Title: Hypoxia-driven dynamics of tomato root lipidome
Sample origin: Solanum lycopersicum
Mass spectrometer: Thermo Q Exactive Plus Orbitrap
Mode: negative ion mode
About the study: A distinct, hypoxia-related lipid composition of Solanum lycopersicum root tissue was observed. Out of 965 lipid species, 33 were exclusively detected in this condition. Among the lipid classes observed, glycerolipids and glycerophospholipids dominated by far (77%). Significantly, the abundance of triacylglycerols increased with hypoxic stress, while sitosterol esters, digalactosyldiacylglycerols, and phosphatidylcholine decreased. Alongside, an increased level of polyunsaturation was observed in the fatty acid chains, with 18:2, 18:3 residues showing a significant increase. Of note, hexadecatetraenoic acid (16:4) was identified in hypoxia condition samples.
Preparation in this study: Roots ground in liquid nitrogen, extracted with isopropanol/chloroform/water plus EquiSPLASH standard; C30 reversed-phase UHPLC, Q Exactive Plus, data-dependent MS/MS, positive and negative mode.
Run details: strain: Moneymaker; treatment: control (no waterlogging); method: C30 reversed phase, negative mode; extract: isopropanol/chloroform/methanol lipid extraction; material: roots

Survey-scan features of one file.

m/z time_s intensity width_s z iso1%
116.969 479 7.1e4 37 - -
115.960 480 1.5e5 40 1 13
144.979 480 8.6e4 45 - -
112.981 480 8.1e4 8 - -
100.925 483 4.7e5 68 - -
130.928 485 3.6e5 8 - -
115.915 485 1.5e5 37 - -
244.849 485 1.1e5 64 - -
458.422 485 5.6e4 8 - -
119.931 485 5.3e4 45 - -
115.879 487 1.5e5 27 - -
144.928 488 1.1e5 10 - -
116.931 488 9.4e4 38 - -
144.867 488 7.9e4 32 - -
153.055 488 5.5e4 26 - -
159.039 490 8.1e4 35 - -
610.409 490 5.2e4 14 - -
627.448 491 1.4e5 11 1 38
160.892 493 1.1e5 89 - -
130.928 495 3.7e5 90 - -
605.406 495 2.9e5 18 1 39
134.921 495 2.1e5 118 - -
101.940 495 1.9e5 74 - -
100.924 496 5.1e5 11 - -
115.915 496 1.4e5 53 - -
832.535 496 6.7e4 21 1 48
203.883 496 5.7e4 45 - -
164.894 498 7.5e4 67 - -
746.498 498 5.6e4 13 - -
688.509 499 5.1e4 22 - -
162.892 501 1.7e5 150 - -
249.978 501 1.1e5 390 - -
527.395 501 9.6e4 19 - -
707.405 503 9.3e4 8 - -
144.928 503 8.8e4 40 - -
206.883 503 8.6e4 46 - -
112.998 503 6.3e4 35 - -
580.362 504 1.9e5 11 1 24
204.882 504 6.5e4 46 - -
204.940 504 5.4e4 91 - -
522.356 506 1.9e5 16 1 25
687.506 506 8.7e4 24 - -
193.931 506 5.7e4 32 - -
322.798 507 6.3e4 38 - -
734.477 507 6.2e4 13 1 56
625.432 507 5.1e4 19 - -
842.553 509 5.4e4 27 - -
513.380 511 1.3e5 22 1 31
144.979 511 7.4e4 22 - -
144.927 511 6.0e4 19 - -
744.482 512 9.6e4 11 - -
112.988 514 1.2e5 18 - -
202.939 514 5.1e4 27 - -
158.892 515 6.0e4 80 - -
641.463 517 3.7e5 16 1 39
327.291 517 1.2e5 16 - -
840.540 517 1.1e5 19 - -
113.023 519 2.1e5 16 - -
115.960 519 1.2e5 22 - -
695.474 520 5.7e4 16 - -
461.364 523 9.7e4 13 1 34
745.486 525 5.7e4 22 - -
112.980 527 1.3e5 30 - -
752.487 527 6.4e4 22 1 65
399.348 528 1.1e5 14 1 39
332.827 530 1.2e5 48 - -
112.997 530 5.5e4 13 - -
100.925 531 4.3e5 37 - -
112.946 531 1.5e5 30 - -
112.988 531 1.5e5 14 - -
333.856 531 9.1e4 75 - -
193.086 531 6.9e4 94 - -
639.448 531 6.8e4 22 1 47
248.960 533 1.5e5 13 - -
334.855 533 9.4e4 77 - -
280.898 533 8.7e4 13 - -
274.896 533 7.7e4 98 - -
159.982 533 6.1e4 153 - -
542.164 535 9.9e4 11 1 41
407.169 535 9.6e4 29 - -
330.857 535 8.2e4 58 - -
192.890 535 7.4e4 18 - -
399.184 535 5.5e4 11 - -
332.855 535 5.3e4 26 - -
226.978 536 4.0e5 16 - -
160.917 536 2.1e5 275 - -
118.935 536 1.7e5 449 - -
112.980 536 1.5e5 19 - -
115.915 536 1.4e5 75 - -
115.879 536 1.4e5 24 - -
158.910 536 9.1e4 26 - -
116.931 536 7.2e4 61 - -
335.856 536 7.2e4 27 - -
338.858 536 6.6e4 22 - -
794.498 536 5.4e4 13 - -
527.395 538 3.7e5 16 1 38
112.980 538 1.7e5 43 - -
283.264 538 1.3e5 13 - -
158.968 538 1.2e5 48 - -
329.270 538 8.7e4 14 - -
629.126 538 6.1e4 13 - -
593.406 539 2.5e5 8 1 35
643.179 539 1.8e5 17 1 43
112.988 539 1.6e5 64 - -
158.981 539 1.4e5 80 - -
158.968 539 1.1e5 72 - -
953.548 539 1.1e5 14 1 59
144.928 539 8.0e4 53 - -
116.932 539 7.4e4 13 - -
176.912 539 7.3e4 21 - -
193.931 539 6.2e4 37 - -
189.888 539 6.1e4 22 - -
186.887 539 6.1e4 42 - -
597.189 539 5.2e4 29 - -
224.880 541 1.6e5 19 - -
329.902 541 5.3e4 24 - -
655.479 541 5.2e4 16 - -
394.275 543 1.6e5 10 1 27
159.040 543 8.2e4 45 - -
620.425 544 1.6e5 18 - -
113.024 547 2.0e5 22 - -
683.474 547 1.5e5 19 1 38
619.422 551 3.5e5 18 - -
624.425 551 2.2e5 16 1 39
820.514 551 6.3e4 14 - -
399.348 552 9.4e4 14 1 22
116.923 554 8.0e4 50 - -
100.925 555 3.9e5 27 - -
144.916 555 5.9e4 11 - -
837.483 557 4.2e5 8 1 60
336.856 557 1.5e5 40 - -
115.961 557 9.4e4 13 - -
159.041 557 5.8e4 18 - -
116.969 557 5.2e4 14 - -
256.906 559 1.9e5 34 - -
199.850 560 4.7e5 30 1 23
303.899 560 3.9e5 30 1 24
201.858 560 2.2e5 34 - -
198.864 560 1.2e5 34 - -
653.464 560 9.3e4 14 1 31
333.856 560 9.2e4 40 - -
161.893 560 8.4e4 61 - -
331.829 560 5.8e4 29 - -
212.849 560 5.2e4 61 - -
334.855 562 1.1e5 38 - -
594.378 562 8.6e4 14 1 57
112.998 563 7.1e4 43 - -
213.918 563 5.7e4 27 - -
778.467 565 6.0e4 13 - -
117.918 567 5.0e5 18 - -
789.480 567 2.7e5 14 1 67
113.023 567 2.4e5 19 - -
698.493 567 6.5e4 14 - -
115.915 568 1.3e5 58 - -
669.458 568 1.2e5 14 1 43
322.798 568 6.6e4 26 - -
732.461 568 5.6e4 11 - -
417.876 570 1.0e5 29 - -
228.905 570 7.4e4 85 - -
197.856 570 6.5e4 26 - -
146.930 570 6.5e4 58 - -
608.394 570 5.5e4 10 - -
332.827 571 1.3e5 27 - -
257.908 571 1.1e5 30 - -
816.540 571 7.2e4 14 1 48
202.857 571 6.4e4 30 - -
293.870 571 5.7e4 22 - -
697.490 573 2.2e5 14 - -
842.555 573 7.8e4 19 - -
808.513 573 5.3e4 11 - -
219.175 575 1.2e5 6 - -
811.594 575 7.3e4 14 1 50
100.945 575 5.4e4 56 - -
128.927 576 1.3e5 38 - -
841.488 576 6.1e4 10 1 54
341.306 576 5.1e4 16 - -
112.980 578 1.6e5 56 - -
157.900 578 1.0e5 169 - -
116.924 578 8.6e4 24 - -
115.925 578 6.1e4 72 - -
607.422 579 1.6e5 13 1 52
115.915 579 1.2e5 35 - -
803.472 579 6.5e4 6 - -
130.928 581 3.0e5 29 - -
113.023 583 2.3e5 21 - -
261.914 583 1.3e5 42 - -
116.968 583 7.2e4 69 - -
765.472 584 1.9e5 16 1 52
407.169 586 7.9e4 39 - -
146.922 587 3.2e5 71 - -
796.514 587 2.4e5 18 1 41
762.472 587 1.5e5 16 1 56
655.479 587 5.8e4 8 - -
728.487 589 7.3e4 13 - -
429.295 589 6.2e4 8 - -
804.198 589 6.1e4 6 - -
683.474 591 2.4e5 14 1 40
158.968 591 9.9e4 37 - -
776.487 591 6.2e4 16 1 61
619.422 592 2.9e5 14 1 43
158.983 592 5.1e4 59 - -
159.041 594 7.0e4 11 - -
116.931 594 6.8e4 40 - -
116.969 594 5.4e4 11 - -
160.990 595 1.0e5 54 - -
100.925 597 4.4e5 35 - -
112.945 597 1.6e5 40 - -
829.488 597 1.0e5 10 - -
158.909 597 8.3e4 40 - -
144.928 597 8.0e4 14 - -
905.472 597 6.4e4 10 1 66
145.049 599 3.7e5 143 - -
116.924 599 9.7e4 13 - -
304.899 599 8.1e4 11 - -
634.441 599 7.8e4 10 - -
590.446 599 7.6e4 14 - -
803.197 599 6.7e4 18 - -
859.482 599 5.3e4 8 - -
805.196 599 5.1e4 16 - -
115.916 600 1.3e5 32 - -
112.998 600 6.9e4 30 - -
158.892 600 6.6e4 30 - -
115.959 602 1.3e5 11 - -
119.923 602 8.8e4 14 - -
730.511 602 7.5e4 20 1 40
144.979 602 6.8e4 22 - -
417.876 602 6.2e4 11 - -
633.437 603 1.9e5 11 - -
112.988 603 1.6e5 98 - -
112.981 603 1.4e5 28 - -
332.827 603 9.8e4 13 - -
116.932 603 7.3e4 22 - -
113.988 605 5.3e5 236 - -
437.206 605 8.0e4 25 - -
112.980 607 1.5e5 63 - -
597.189 607 1.3e5 18 1 48
551.199 607 1.3e5 16 - -
638.440 607 8.2e4 19 - -
112.998 607 7.8e4 13 - -
248.960 607 6.9e4 21 - -
708.462 608 1.2e5 13 1 44
840.540 610 5.3e4 13 - -
669.495 611 8.6e4 13 1 39
839.498 614 3.6e5 17 1 56
697.490 615 3.3e5 13 1 42
971.458 615 6.2e4 13 1 68
817.487 616 2.7e5 9 1 46
109.066 618 2.3e5 15 - -
109.178 618 1.4e5 13 - -
109.064 618 6.2e4 15 - -
387.291 620 2.4e5 9 1 21
145.049 622 3.5e5 71 - -
691.435 622 1.9e5 26 - -
608.394 622 9.3e4 9 1 22
159.039 622 6.8e4 15 - -
333.856 625 9.0e4 14 - -
186.887 625 8.1e4 13 - -
838.433 625 7.9e4 8 1 57
621.437 626 5.0e5 13 1 45
222.878 626 4.3e5 14 - -
550.388 626 3.8e5 14 1 29
219.878 626 3.4e5 11 - -
220.877 626 3.0e5 19 - -
136.890 626 2.9e5 10 - -
216.879 626 2.4e5 14 - -
224.880 626 2.0e5 14 - -
218.877 626 1.8e5 17 - -
190.888 626 1.6e5 14 - -
188.887 626 1.4e5 11 - -
187.888 626 1.3e5 13 - -
184.889 626 1.2e5 30 - -
780.482 626 1.1e5 11 1 55
135.894 626 1.0e5 11 - -
334.855 626 9.2e4 11 - -
692.438 626 7.8e4 30 1 37
192.890 626 7.4e4 15 - -
189.888 626 7.0e4 13 - -
116.932 626 6.6e4 16 - -
158.892 626 6.5e4 19 - -
144.916 626 6.4e4 16 - -
335.856 626 5.9e4 48 - -
806.498 628 3.8e5 14 1 44
221.878 628 1.9e5 15 - -
336.856 628 1.3e5 16 - -
127.039 628 1.1e5 173 - -
157.900 628 9.6e4 51 - -
330.857 628 8.8e4 13 - -
112.998 628 6.4e4 14 - -
332.855 628 5.2e4 13 - -
112.946 631 1.5e5 13 - -
194.082 631 1.3e5 280 - -
791.495 631 5.3e4 11 - -
574.451 633 5.3e4 11 - -
810.529 634 2.9e5 11 1 39
159.039 634 8.2e4 43 - -
591.430 636 3.0e5 10 1 27
113.023 636 2.2e5 13 - -
158.981 636 9.6e4 47 - -
883.406 636 9.0e4 11 1 59
629.126 636 7.1e4 53 1 49
643.178 638 2.2e5 19 1 48
437.206 638 1.0e5 22 1 27
882.406 638 5.6e4 10 - -
147.920 639 2.6e5 136 - -
597.189 639 2.1e5 14 1 40
789.516 639 1.4e5 8 1 46
583.136 639 9.0e4 40 1 46
843.503 639 8.7e4 13 1 43
112.945 641 1.5e5 30 - -
784.513 641 1.1e5 8 1 51
116.923 641 6.3e4 47 - -
148.938 642 1.0e5 57 - -
100.924 644 4.5e5 46 - -
213.910 644 1.9e5 51 - -
805.487 644 1.8e5 8 - -
729.472 644 1.8e5 14 1 51
115.879 644 1.2e5 30 - -
156.894 644 1.1e5 56 - -
158.910 644 7.4e4 34 - -
116.887 644 6.8e4 16 - -
204.882 644 5.5e4 43 - -
160.934 646 1.6e5 40 - -
112.946 646 1.6e5 13 - -
112.980 646 1.5e5 35 - -
115.960 646 1.3e5 13 - -
115.915 646 1.3e5 14 - -
158.968 647 1.0e5 57 - -
160.990 647 9.3e4 53 - -
228.905 647 7.8e4 35 - -
158.892 647 7.2e4 39 - -
417.876 647 6.8e4 29 - -
183.897 647 5.6e4 48 - -
226.978 649 3.3e5 32 - -
206.883 649 6.3e4 47 - -
199.850 650 3.1e5 32 - -
115.915 650 1.3e5 26 - -
114.989 650 1.1e5 186 - -
210.916 650 1.1e5 35 - -
842.555 650 5.5e4 13 1 36
322.798 650 5.5e4 29 - -
618.477 652 2.1e5 19 1 38
112.980 652 1.5e5 16 - -
824.544 652 1.4e5 13 1 54
116.924 652 9.8e4 46 - -
144.979 652 7.2e4 32 - -
343.852 654 8.2e4 34 - -
193.931 654 6.0e4 63 - -
342.855 655 2.8e5 43 - -
176.912 655 1.7e5 6 - -
115.916 655 1.3e5 10 - -
144.865 655 7.9e4 35 - -
303.898 657 2.7e5 32 1 22
341.857 657 1.8e5 51 - -
146.927 657 1.4e5 53 - -
115.959 657 1.2e5 16 - -
160.892 657 1.2e5 56 - -
144.928 657 7.7e4 42 - -
958.582 657 6.8e4 14 - -
722.477 658 3.4e5 13 1 42
159.893 658 1.2e5 56 - -
332.826 658 1.1e5 32 - -
340.860 658 9.5e4 35 - -
261.914 658 8.8e4 53 - -
228.994 658 7.4e4 163 - -
119.923 658 7.3e4 35 - -
752.523 660 1.2e5 16 1 59
115.923 660 9.8e4 55 - -
116.932 660 6.6e4 19 - -
118.931 662 1.0e5 56 - -
957.579 662 1.0e5 16 - -
257.908 662 9.1e4 51 - -
144.916 662 7.4e4 27 - -
144.959 662 6.6e4 54 - -
144.980 662 6.1e4 18 - -
214.859 662 5.7e4 32 - -
259.901 663 3.6e5 32 1 8
118.925 663 3.2e5 57 - -
130.928 663 3.1e5 6 - -
717.472 663 2.2e5 14 1 39
201.858 663 2.2e5 32 - -
160.917 663 1.8e5 53 - -
102.931 663 1.6e5 53 - -
256.906 663 1.6e5 32 - -
115.878 663 1.4e5 24 - -
793.512 663 1.4e5 13 - -
128.927 663 1.2e5 53 - -
217.853 663 1.2e5 55 - -
198.864 663 8.9e4 29 - -
260.899 663 8.6e4 34 - -
158.909 663 8.4e4 37 - -
274.896 663 7.7e4 30 - -
116.886 663 7.3e4 35 - -
112.990 663 6.9e4 21 - -
112.998 663 6.9e4 35 - -
214.909 663 6.3e4 34 - -
115.925 663 5.9e4 54 - -
248.960 663 5.9e4 20 - -
411.221 663 5.5e4 10 - -
145.930 665 4.5e5 54 - -
100.925 665 4.2e5 11 - -
